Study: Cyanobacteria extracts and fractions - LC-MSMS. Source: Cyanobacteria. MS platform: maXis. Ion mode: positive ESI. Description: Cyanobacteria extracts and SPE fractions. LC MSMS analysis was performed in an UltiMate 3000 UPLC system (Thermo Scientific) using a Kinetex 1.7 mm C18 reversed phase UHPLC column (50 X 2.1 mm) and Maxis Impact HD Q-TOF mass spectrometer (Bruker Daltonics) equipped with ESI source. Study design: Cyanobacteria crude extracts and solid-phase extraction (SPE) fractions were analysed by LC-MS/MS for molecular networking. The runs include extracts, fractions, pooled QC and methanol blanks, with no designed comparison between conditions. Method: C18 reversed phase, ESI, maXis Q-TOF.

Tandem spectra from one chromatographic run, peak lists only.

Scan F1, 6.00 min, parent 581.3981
[581.397, 1000]; [491.346, 567]; [490.334, 398]; [489.331, 860]; [273.151, 263]; [249.150, 267]; [247.135, 266]; [235.135, 441]; [233.118, 211]; [225.147, 289]; [221.137, 745]; [211.133, 273]; [209.116, 449]; [207.102, 284]; [203.126, 469]; [199.130, 265]; [197.114, 302]; [189.110, 303]; [183.097, 395]; [175.128, 219]; [173.112, 423]; [171.097, 281]; [169.082, 344]; [165.070, 844]; [159.094, 246]; [157.080, 489]; [151.054, 434]; [147.093, 295]; [145.078, 397]; [143.063, 227]; [133.078, 212]; [131.062, 268]; [121.076, 320]; [119.060, 344]; [107.058, 231]; [105.044, 275]

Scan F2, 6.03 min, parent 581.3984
[581.399, 819]; [491.347, 884]; [490.333, 416]; [489.332, 1000]; [273.150, 368]; [263.166, 271]; [235.135, 362]; [225.150, 303]; [223.131, 440]; [221.136, 722]; [209.115, 354]; [207.119, 510]; [207.101, 601]; [203.127, 311]; [197.115, 721]; [195.097, 279]; [185.114, 362]; [184.103, 288]; [183.098, 425]; [173.113, 517]; [171.098, 604]; [169.082, 605]; [165.071, 826]; [161.074, 376]; [159.096, 447]; [157.081, 950]; [151.053, 513]; [147.094, 334]; [145.079, 491]; [143.062, 340]; [135.095, 321]; [133.077, 562]; [121.076, 520]; [119.060, 880]; [105.042, 330]; [93.043, 333]

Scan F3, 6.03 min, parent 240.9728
[198.976, 80]; [198.203, 22]; [181.969, 45]; [180.965, 311]; [163.957, 28]; [162.953, 470]; [152.972, 76]; [147.928, 37]; [145.079, 35]; [134.955, 119]; [102.944, 128]; [88.908, 24]; [84.931, 1000]

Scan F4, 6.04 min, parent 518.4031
[518.402, 1000]; [132.078, 171]; [105.083, 17]; [104.080, 509]; [86.068, 11]

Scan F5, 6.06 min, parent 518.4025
[518.404, 1000]; [516.387, 37]; [477.255, 17]; [465.159, 17]; [456.111, 15]; [450.253, 14]; [434.284, 14]; [399.268, 14]; [348.999, 13]; [341.293, 14]; [337.205, 14]; [321.310, 17]; [314.871, 16]; [313.189, 20]; [281.178, 14]; [276.969, 17]; [252.132, 17]; [234.096, 13]; [225.036, 16]; [145.039, 19]; [133.082, 35]; [132.079, 136]; [121.075, 18]; [105.082, 27]; [105.042, 16]; [104.081, 525]; [95.058, 14]; [93.043, 15]; [86.067, 21]; [71.055, 16]

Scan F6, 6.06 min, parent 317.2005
[281.178, 68]; [240.977, 58]; [213.147, 67]; [203.126, 56]; [198.977, 210]; [198.084, 56]; [189.111, 74]; [183.097, 119]; [180.965, 674]; [177.068, 85]; [175.092, 121]; [173.113, 132]; [173.079, 98]; [171.097, 183]; [169.080, 132]; [164.950, 55]; [162.953, 1000]; [161.075, 129]; [159.094, 150]; [157.080, 120]; [156.076, 91]; [149.076, 62]; [147.094, 58]; [145.079, 182]; [143.064, 139]; [134.957, 64]; [133.075, 144]; [131.060, 141]; [130.054, 55]; [119.059, 179]; [109.077, 57]; [107.058, 125]; [105.043, 310]; [91.027, 62]; [84.930, 346]; [81.042, 92]

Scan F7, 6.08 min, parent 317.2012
[240.971, 115]; [239.162, 49]; [223.135, 54]; [198.979, 124]; [195.100, 58]; [187.127, 49]; [187.095, 49]; [185.111, 78]; [181.080, 75]; [180.965, 591]; [177.067, 66]; [175.093, 89]; [173.078, 48]; [171.098, 56]; [169.083, 104]; [162.953, 1000]; [161.112, 90]; [161.076, 111]; [159.096, 149]; [157.080, 130]; [156.072, 79]; [149.074, 57]; [147.058, 93]; [145.080, 108]; [143.063, 85]; [135.094, 54]; [135.059, 54]; [133.078, 177]; [131.062, 112]; [121.077, 76]; [119.061, 179]; [109.074, 80]; [107.060, 114]; [93.042, 115]; [91.026, 112]; [84.931, 377]

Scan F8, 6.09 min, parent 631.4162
[631.420, 1000]; [629.390, 91]; [628.381, 218]; [498.304, 44]; [489.227, 29]; [463.128, 29]; [371.122, 25]; [314.259, 35]; [313.260, 98]; [261.148, 29]; [248.163, 25]; [245.115, 26]; [221.162, 25]; [217.146, 31]; [203.125, 37]; [201.110, 56]; [191.124, 26]; [181.101, 33]; [171.156, 25]; [167.087, 32]; [163.088, 34]; [157.082, 37]; [145.078, 28]; [137.037, 33]; [135.095, 55]; [119.063, 30]; [109.042, 34]

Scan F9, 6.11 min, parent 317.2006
[240.972, 97]; [223.132, 62]; [198.977, 190]; [193.085, 62]; [191.088, 67]; [185.114, 92]; [180.965, 694]; [177.072, 76]; [173.112, 106]; [171.096, 84]; [169.082, 68]; [162.953, 1000]; [161.112, 112]; [161.075, 177]; [159.095, 99]; [157.081, 146]; [149.073, 85]; [147.095, 151]; [145.080, 143]; [143.064, 85]; [135.093, 63]; [135.058, 92]; [134.956, 65]; [133.077, 181]; [131.062, 226]; [129.045, 60]; [121.076, 63]; [119.061, 217]; [109.074, 62]; [107.059, 188]; [105.043, 217]; [102.943, 84]; [93.043, 156]; [91.027, 67]; [84.930, 353]; [81.039, 92]

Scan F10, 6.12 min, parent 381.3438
[381.343, 648]; [261.250, 68]; [255.198, 113]; [213.148, 154]; [199.135, 148]; [187.130, 99]; [175.127, 108]; [173.113, 173]; [171.095, 162]; [161.113, 68]; [160.099, 95]; [159.096, 1000]; [157.080, 181]; [149.112, 134]; [147.094, 607]; [145.078, 986]; [143.064, 133]; [137.111, 79]; [135.093, 159]; [134.082, 72]; [133.078, 493]; [131.061, 253]; [129.045, 70]; [123.091, 153]; [121.077, 158]; [119.058, 109]; [117.045, 208]; [109.074, 226]; [107.060, 322]; [105.043, 247]; [97.073, 111]; [95.057, 375]; [93.044, 98]; [91.026, 144]; [83.056, 113]; [81.040, 171]

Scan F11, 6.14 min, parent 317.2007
[211.134, 107]; [199.131, 64]; [199.093, 74]; [198.977, 142]; [197.112, 60]; [195.097, 53]; [189.107, 73]; [183.097, 90]; [181.082, 66]; [180.965, 725]; [177.073, 50]; [173.113, 71]; [171.096, 62]; [169.083, 65]; [162.952, 1000]; [161.113, 62]; [161.074, 168]; [159.097, 102]; [157.082, 62]; [149.074, 50]; [147.094, 126]; [145.080, 148]; [143.062, 63]; [135.092, 78]; [135.058, 57]; [133.077, 165]; [131.062, 101]; [129.046, 55]; [119.060, 164]; [117.044, 54]; [109.074, 63]; [107.059, 127]; [105.045, 168]; [93.042, 86]; [91.028, 53]; [84.930, 330]

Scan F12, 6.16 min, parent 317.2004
[299.191, 62]; [240.974, 68]; [211.129, 70]; [198.979, 108]; [197.111, 65]; [187.093, 77]; [181.081, 59]; [180.965, 583]; [177.071, 128]; [175.093, 141]; [173.111, 102]; [173.076, 118]; [171.101, 54]; [170.085, 56]; [162.953, 1000]; [161.110, 75]; [161.075, 119]; [159.097, 117]; [157.079, 74]; [155.065, 56]; [147.097, 162]; [145.078, 202]; [143.065, 56]; [137.071, 53]; [135.095, 55]; [135.057, 55]; [133.079, 111]; [131.063, 128]; [119.060, 120]; [109.038, 56]; [107.059, 93]; [105.044, 136]; [95.059, 51]; [93.041, 80]; [91.026, 109]; [84.930, 294]

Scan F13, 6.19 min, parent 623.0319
[623.032, 1000]; [558.014, 310]; [541.007, 108]; [540.004, 924]; [478.981, 41]; [477.985, 353]; [475.989, 202]; [457.979, 65]; [455.982, 171]; [415.966, 127]; [413.970, 138]; [395.960, 49]; [393.964, 219]; [353.947, 49]; [351.951, 74]; [331.944, 111]; [291.928, 42]; [290.915, 38]; [289.931, 66]; [287.937, 40]; [269.924, 38]

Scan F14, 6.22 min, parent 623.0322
[623.032, 1000]; [558.015, 261]; [541.006, 96]; [540.004, 774]; [478.985, 38]; [477.986, 313]; [475.988, 174]; [457.978, 52]; [455.983, 169]; [415.966, 97]; [413.972, 96]; [393.963, 167]; [353.947, 38]; [351.951, 62]; [331.944, 84]; [289.933, 52]

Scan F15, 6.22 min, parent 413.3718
[413.372, 275]; [396.366, 202]; [395.361, 849]; [255.196, 246]; [241.180, 104]; [227.163, 141]; [215.163, 145]; [213.147, 318]; [201.147, 131]; [199.130, 177]; [187.129, 192]; [185.114, 107]; [175.129, 178]; [174.116, 95]; [173.113, 325]; [171.097, 123]; [161.112, 224]; [160.099, 98]; [159.096, 1000]; [157.080, 152]; [149.111, 161]; [147.095, 320]; [145.079, 302]; [135.093, 216]; [133.078, 240]; [131.061, 146]; [123.092, 145]; [121.078, 97]; [119.060, 156]; [117.045, 86]; [109.076, 167]; [107.059, 141]; [105.043, 221]; [95.058, 146]; [93.042, 109]; [81.041, 125]

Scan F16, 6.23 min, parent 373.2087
[355.068, 71]; [284.994, 64]; [266.984, 63]; [237.156, 57]; [235.129, 57]; [232.913, 71]; [214.898, 124]; [209.115, 73]; [197.115, 57]; [194.989, 66]; [191.009, 96]; [185.115, 73]; [176.974, 141]; [176.953, 119]; [169.082, 62]; [159.095, 217]; [158.976, 75]; [157.078, 61]; [155.063, 53]; [148.096, 57]; [147.094, 158]; [145.081, 84]; [143.064, 122]; [133.077, 76]; [131.061, 187]; [121.077, 192]; [119.060, 153]; [117.030, 103]; [116.028, 1000]; [107.060, 60]; [105.042, 100]; [98.948, 119]; [95.058, 59]; [93.042, 98]; [91.024, 58]; [87.994, 146]

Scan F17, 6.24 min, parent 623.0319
[623.032, 1000]; [558.015, 260]; [541.007, 90]; [540.004, 823]; [478.982, 41]; [477.986, 318]; [475.990, 193]; [457.978, 47]; [455.984, 152]; [415.965, 105]; [413.970, 125]; [393.963, 190]; [373.956, 35]; [353.946, 47]; [351.951, 72]; [331.944, 97]; [290.917, 37]; [289.932, 55]

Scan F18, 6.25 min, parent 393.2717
[221.115, 205]; [209.114, 227]; [197.115, 378]; [185.113, 228]; [182.088, 204]; [181.081, 215]; [175.130, 204]; [173.112, 528]; [171.097, 485]; [170.087, 385]; [169.083, 278]; [161.110, 201]; [161.075, 292]; [159.096, 1000]; [158.088, 215]; [157.079, 559]; [156.069, 359]; [147.095, 261]; [145.078, 795]; [144.071, 316]; [143.063, 349]; [142.056, 280]; [141.047, 179]; [135.094, 170]; [133.077, 443]; [131.061, 341]; [121.077, 321]; [121.040, 361]; [119.060, 862]; [117.044, 186]; [107.059, 352]; [105.044, 636]; [95.059, 231]; [93.042, 282]; [91.026, 276]; [81.042, 170]

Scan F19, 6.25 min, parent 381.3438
[381.342, 783]; [339.181, 117]; [285.242, 71]; [227.163, 98]; [215.163, 211]; [207.197, 111]; [199.129, 454]; [185.113, 97]; [179.159, 71]; [176.969, 118]; [173.114, 158]; [171.102, 124]; [161.111, 234]; [160.099, 163]; [159.096, 899]; [157.083, 98]; [151.125, 71]; [147.095, 552]; [146.081, 144]; [145.079, 1000]; [143.062, 76]; [137.109, 80]; [135.094, 197]; [133.078, 630]; [131.062, 208]; [121.077, 187]; [119.058, 99]; [117.044, 138]; [109.075, 440]; [107.060, 375]; [105.042, 240]; [97.075, 139]; [95.056, 212]; [93.043, 138]; [91.028, 91]; [81.040, 165]

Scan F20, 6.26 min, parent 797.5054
[797.507, 1000]; [795.646, 10]; [795.564, 10]; [795.477, 10]; [795.225, 12]; [794.629, 14]; [794.493, 9]; [793.625, 15]; [783.549, 5]; [755.345, 6]; [673.032, 5]; [635.449, 6]; [542.267, 6]; [541.261, 22]; [537.271, 5]; [498.310, 39]; [497.306, 98]; [475.331, 7]; [465.256, 8]; [461.738, 6]; [451.319, 6]; [426.192, 5]; [380.311, 5]; [345.057, 5]; [323.174, 25]; [314.272, 7]; [313.266, 16]; [243.070, 11]; [215.100, 8]; [187.130, 5]; [184.054, 52]; [145.078, 8]

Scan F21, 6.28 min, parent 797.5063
[797.506, 1000]; [795.635, 27]; [795.487, 31]; [795.205, 20]; [794.629, 36]; [794.525, 21]; [794.477, 18]; [793.628, 23]; [618.455, 10]; [576.460, 12]; [541.264, 38]; [499.309, 21]; [498.312, 23]; [497.308, 97]; [495.317, 13]; [436.377, 16]; [428.208, 13]; [381.308, 11]; [380.310, 25]; [313.263, 33]; [239.218, 37]; [184.051, 50]; [149.110, 16]; [146.959, 10]; [93.043, 18]

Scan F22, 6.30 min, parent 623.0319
[623.031, 1000]; [559.018, 35]; [558.016, 254]; [541.007, 104]; [540.004, 811]; [477.985, 305]; [475.989, 180]; [457.981, 53]; [455.983, 139]; [415.966, 110]; [413.971, 119]; [393.964, 172]; [353.947, 35]; [351.951, 67]; [331.944, 100]; [289.930, 54]; [287.936, 37]

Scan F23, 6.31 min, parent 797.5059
[797.506, 1000]; [795.594, 66]; [795.484, 75]; [795.434, 30]; [795.204, 34]; [794.632, 68]; [794.486, 39]; [793.626, 34]; [636.399, 31]; [576.399, 34]; [551.508, 31]; [545.755, 29]; [497.307, 134]; [461.366, 32]; [433.296, 33]; [402.288, 56]; [314.268, 54]; [313.263, 106]; [273.126, 28]; [184.056, 253]; [168.077, 38]; [161.112, 45]; [149.112, 31]; [145.031, 28]

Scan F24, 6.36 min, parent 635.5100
[633.438, 300]; [633.153, 512]; [632.446, 98]; [632.412, 87]; [459.433, 125]; [421.397, 101]; [406.409, 202]; [405.402, 1000]; [397.343, 75]; [388.392, 107]; [387.392, 461]; [384.212, 73]; [363.177, 88]; [361.343, 63]; [359.352, 64]; [331.326, 70]; [165.147, 99]; [157.080, 85]; [149.111, 69]; [147.096, 99]; [145.028, 60]; [141.030, 65]; [138.119, 67]; [137.111, 162]; [135.094, 81]; [133.077, 105]; [125.106, 104]; [123.092, 171]; [119.058, 60]; [111.089, 92]; [109.075, 192]; [97.075, 143]; [96.062, 69]; [95.057, 115]; [93.043, 58]; [81.039, 87]

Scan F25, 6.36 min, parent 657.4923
[657.493, 1000]; [655.473, 328]; [655.392, 174]; [654.436, 69]; [654.387, 182]; [597.344, 38]; [595.242, 35]; [579.321, 70]; [550.256, 45]; [510.474, 33]; [481.425, 32]; [457.256, 36]; [441.289, 36]; [398.346, 71]; [397.339, 231]; [377.204, 33]; [374.303, 32]; [347.167, 32]; [341.200, 34]; [332.263, 48]; [325.206, 37]; [313.265, 32]; [313.177, 41]; [303.170, 31]; [229.142, 34]; [180.080, 30]; [177.072, 35]; [150.069, 36]; [149.074, 32]; [131.062, 39]; [116.030, 31]; [99.017, 33]; [85.000, 30]

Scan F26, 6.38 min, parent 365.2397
[203.127, 218]; [199.096, 213]; [197.112, 188]; [195.098, 133]; [185.115, 163]; [179.065, 144]; [173.076, 161]; [171.097, 291]; [169.081, 146]; [163.090, 163]; [161.073, 365]; [159.095, 174]; [159.059, 147]; [158.086, 258]; [157.079, 546]; [156.071, 162]; [147.095, 368]; [147.057, 144]; [145.079, 367]; [145.042, 151]; [144.072, 154]; [143.062, 301]; [142.054, 142]; [137.073, 546]; [133.078, 257]; [133.041, 1000]; [131.060, 276]; [123.056, 129]; [121.077, 342]; [119.060, 390]; [117.045, 138]; [109.076, 242]; [107.059, 130]; [105.043, 455]; [95.058, 135]; [93.042, 220]

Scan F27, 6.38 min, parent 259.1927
[259.189, 158]; [201.147, 295]; [189.109, 128]; [185.113, 198]; [175.128, 572]; [171.094, 143]; [162.113, 108]; [161.112, 1000]; [160.104, 232]; [159.095, 528]; [156.071, 156]; [148.098, 124]; [147.096, 320]; [145.079, 657]; [144.070, 121]; [143.063, 200]; [142.055, 101]; [141.049, 124]; [135.098, 103]; [135.056, 125]; [134.082, 101]; [133.078, 612]; [132.068, 112]; [131.063, 268]; [130.054, 124]; [123.091, 124]; [119.936, 105]; [119.060, 820]; [117.044, 228]; [111.056, 187]; [107.059, 233]; [105.043, 416]; [95.058, 113]; [93.042, 253]; [91.028, 184]; [81.040, 173]

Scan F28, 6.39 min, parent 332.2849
[332.285, 352]; [276.218, 81]; [273.243, 230]; [224.183, 86]; [218.180, 106]; [217.179, 185]; [205.179, 103]; [203.160, 191]; [192.164, 137]; [191.160, 1000]; [178.152, 76]; [177.145, 148]; [175.125, 102]; [163.129, 423]; [161.112, 159]; [154.102, 82]; [149.111, 699]; [147.095, 126]; [145.078, 172]; [143.064, 97]; [140.085, 284]; [137.110, 151]; [135.094, 655]; [133.078, 110]; [123.093, 277]; [121.076, 309]; [119.060, 189]; [109.074, 384]; [107.059, 158]; [98.068, 148]; [96.060, 76]; [95.057, 443]; [93.043, 102]; [91.027, 95]; [81.041, 237]; [79.024, 97]

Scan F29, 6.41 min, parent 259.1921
[259.188, 90]; [229.145, 99]; [201.147, 175]; [185.113, 195]; [176.133, 73]; [175.128, 521]; [175.091, 92]; [173.114, 117]; [171.097, 145]; [162.116, 114]; [161.111, 1000]; [160.102, 92]; [159.096, 429]; [157.080, 224]; [156.072, 138]; [148.099, 81]; [147.095, 387]; [145.078, 516]; [144.071, 136]; [143.062, 188]; [142.055, 80]; [135.057, 188]; [134.082, 84]; [133.078, 464]; [131.062, 282]; [130.053, 95]; [121.078, 87]; [120.065, 96]; [119.060, 528]; [117.045, 114]; [111.054, 221]; [107.059, 130]; [105.043, 346]; [95.058, 88]; [93.042, 151]; [91.026, 118]

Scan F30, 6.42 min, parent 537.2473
[537.248, 1000]; [535.381, 36]; [535.324, 64]; [535.269, 45]; [534.374, 24]; [534.271, 24]; [519.205, 20]; [510.250, 68]; [509.253, 262]; [494.226, 19]; [482.253, 29]; [481.255, 35]; [464.219, 19]; [450.195, 45]; [449.191, 92]; [437.224, 62]; [436.219, 48]; [435.211, 20]; [421.200, 26]; [421.167, 22]; [356.062, 35]; [355.062, 63]; [354.219, 27]; [326.092, 19]; [301.058, 23]; [299.051, 25]; [284.999, 50]; [264.253, 27]; [224.043, 28]; [205.142, 21]; [191.162, 21]; [173.109, 27]; [145.080, 37]; [105.044, 19]

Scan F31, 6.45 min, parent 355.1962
[293.199, 126]; [278.226, 39]; [255.200, 70]; [236.997, 129]; [218.999, 52]; [217.143, 50]; [213.152, 45]; [212.994, 81]; [200.988, 51]; [199.129, 67]; [194.982, 658]; [187.129, 42]; [185.113, 65]; [181.079, 44]; [178.964, 42]; [177.972, 70]; [176.970, 1000]; [168.962, 46]; [163.090, 44]; [159.095, 175]; [158.977, 206]; [157.077, 47]; [147.094, 55]; [145.079, 163]; [135.095, 61]; [133.078, 112]; [123.093, 82]; [121.077, 92]; [119.060, 64]; [116.960, 111]; [109.074, 41]; [107.059, 114]; [98.948, 314]; [95.057, 118]; [81.039, 53]; [71.054, 50]

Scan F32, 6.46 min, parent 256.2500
[256.250, 1000]; [212.220, 6]; [200.182, 11]; [186.169, 11]; [172.150, 16]; [158.132, 11]; [144.116, 13]; [130.100, 23]; [128.119, 6]; [125.072, 5]; [116.082, 29]; [103.070, 5]; [102.064, 107]; [100.048, 10]; [97.038, 8]; [95.058, 11]; [88.047, 93]; [86.030, 6]; [74.029, 19]

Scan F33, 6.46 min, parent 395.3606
[395.359, 511]; [275.263, 69]; [255.199, 105]; [223.131, 67]; [213.148, 222]; [199.131, 258]; [194.982, 78]; [189.145, 75]; [174.117, 69]; [173.113, 278]; [171.096, 80]; [161.111, 200]; [160.100, 77]; [159.096, 1000]; [157.081, 273]; [147.095, 392]; [146.083, 115]; [145.079, 938]; [143.062, 155]; [135.095, 114]; [133.077, 490]; [132.067, 75]; [131.062, 263]; [129.047, 68]; [123.092, 105]; [121.076, 118]; [119.060, 272]; [117.044, 137]; [109.074, 157]; [107.058, 168]; [105.043, 215]; [95.057, 284]; [93.040, 72]; [91.026, 139]; [81.040, 199]; [79.023, 94]

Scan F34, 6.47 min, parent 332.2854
[332.288, 77]; [257.253, 172]; [256.252, 1000]; [239.049, 46]; [218.851, 51]; [211.127, 48]; [205.109, 52]; [197.120, 47]; [191.162, 129]; [184.152, 80]; [182.082, 65]; [174.124, 83]; [163.127, 220]; [163.093, 52]; [157.083, 66]; [152.965, 56]; [149.076, 80]; [147.093, 124]; [140.083, 55]; [135.093, 214]; [135.057, 47]; [134.079, 53]; [133.079, 108]; [131.062, 110]; [121.076, 205]; [121.039, 55]; [109.075, 132]; [107.059, 73]; [105.043, 120]; [102.065, 100]; [98.949, 87]; [93.040, 77]; [91.026, 54]; [88.047, 48]; [79.022, 60]; [78.991, 179]

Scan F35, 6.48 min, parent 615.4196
[615.424, 1000]; [613.439, 66]; [612.417, 65]; [597.390, 78]; [555.378, 106]; [339.198, 71]; [287.193, 71]; [274.157, 72]; [251.162, 76]; [243.098, 62]; [237.146, 68]; [234.139, 102]; [213.104, 65]; [205.142, 70]; [203.123, 123]; [195.093, 81]; [185.115, 103]; [185.074, 82]; [181.103, 72]; [169.081, 100]; [167.085, 137]; [163.092, 115]; [161.075, 184]; [159.094, 102]; [158.088, 68]; [157.079, 126]; [151.087, 73]; [147.095, 100]; [145.079, 104]; [143.064, 115]; [137.074, 87]; [135.055, 99]; [133.079, 62]; [121.077, 173]; [119.062, 114]; [81.041, 76]

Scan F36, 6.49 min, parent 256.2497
[256.250, 1000]; [186.168, 60]; [172.151, 25]; [170.086, 29]; [169.001, 36]; [159.094, 38]; [157.084, 25]; [148.064, 28]; [145.081, 27]; [144.115, 35]; [134.934, 35]; [130.100, 35]; [119.062, 26]; [116.084, 44]; [103.060, 30]; [102.066, 85]; [101.924, 73]; [98.946, 27]; [91.025, 33]; [88.048, 105]; [84.933, 46]; [84.026, 24]; [83.057, 26]; [69.039, 52]; [67.023, 36]

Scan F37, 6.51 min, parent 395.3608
[395.360, 744]; [255.196, 158]; [241.179, 85]; [227.163, 113]; [213.147, 274]; [199.130, 207]; [187.129, 116]; [185.113, 111]; [173.112, 230]; [163.127, 122]; [161.112, 232]; [160.099, 106]; [159.096, 783]; [157.080, 268]; [149.109, 105]; [149.002, 141]; [147.094, 459]; [146.083, 129]; [145.079, 1000]; [143.063, 86]; [137.109, 96]; [135.093, 195]; [133.077, 379]; [131.061, 279]; [129.044, 85]; [123.091, 133]; [121.074, 95]; [119.060, 166]; [117.044, 128]; [109.075, 143]; [107.058, 180]; [105.044, 161]; [97.074, 83]; [95.057, 323]; [91.027, 139]; [81.040, 272]

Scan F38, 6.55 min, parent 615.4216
[615.423, 1000]; [613.395, 17]; [612.447, 14]; [396.364, 31]; [395.364, 105]; [322.226, 14]; [313.267, 15]; [295.215, 14]; [221.136, 20]; [207.121, 15]; [203.123, 17]; [203.037, 13]; [199.132, 16]; [185.116, 21]; [181.104, 27]; [176.986, 21]; [173.113, 28]; [165.109, 23]; [161.075, 14]; [159.096, 29]; [158.975, 18]; [157.967, 15]; [157.082, 13]; [147.092, 37]; [145.077, 48]; [144.044, 16]; [143.064, 17]; [135.094, 26]; [135.055, 21]; [133.078, 19]; [125.036, 16]; [121.076, 26]; [119.062, 16]; [109.076, 13]; [107.060, 22]; [93.041, 15]

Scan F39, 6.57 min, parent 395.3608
[395.360, 552]; [255.196, 104]; [241.180, 95]; [227.164, 89]; [213.147, 165]; [201.147, 81]; [199.130, 187]; [187.129, 96]; [185.114, 140]; [176.971, 73]; [173.113, 267]; [171.097, 78]; [161.112, 222]; [160.100, 87]; [159.096, 872]; [157.080, 212]; [149.111, 127]; [147.095, 491]; [146.082, 92]; [145.079, 1000]; [143.063, 114]; [135.093, 160]; [133.077, 528]; [131.062, 354]; [123.093, 145]; [121.076, 120]; [119.061, 201]; [117.045, 161]; [109.075, 202]; [107.059, 240]; [105.044, 342]; [97.074, 89]; [95.058, 325]; [93.042, 143]; [91.026, 144]; [81.040, 234]

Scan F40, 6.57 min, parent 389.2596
[389.259, 1000]; [361.264, 30]; [357.305, 12]; [349.226, 14]; [348.215, 53]; [347.209, 346]; [344.229, 13]; [328.296, 11]; [327.301, 39]; [326.294, 34]; [319.217, 23]; [309.285, 21]; [308.280, 22]; [285.288, 32]; [284.285, 60]; [267.277, 49]; [266.271, 108]; [257.211, 12]; [254.272, 16]; [223.048, 12]; [205.091, 10]; [184.102, 12]; [178.942, 14]; [176.950, 19]; [173.114, 17]; [161.109, 16]; [155.065, 18]; [141.011, 10]; [136.954, 12]; [119.058, 11]; [117.044, 12]; [109.075, 46]; [97.074, 14]; [95.059, 21]
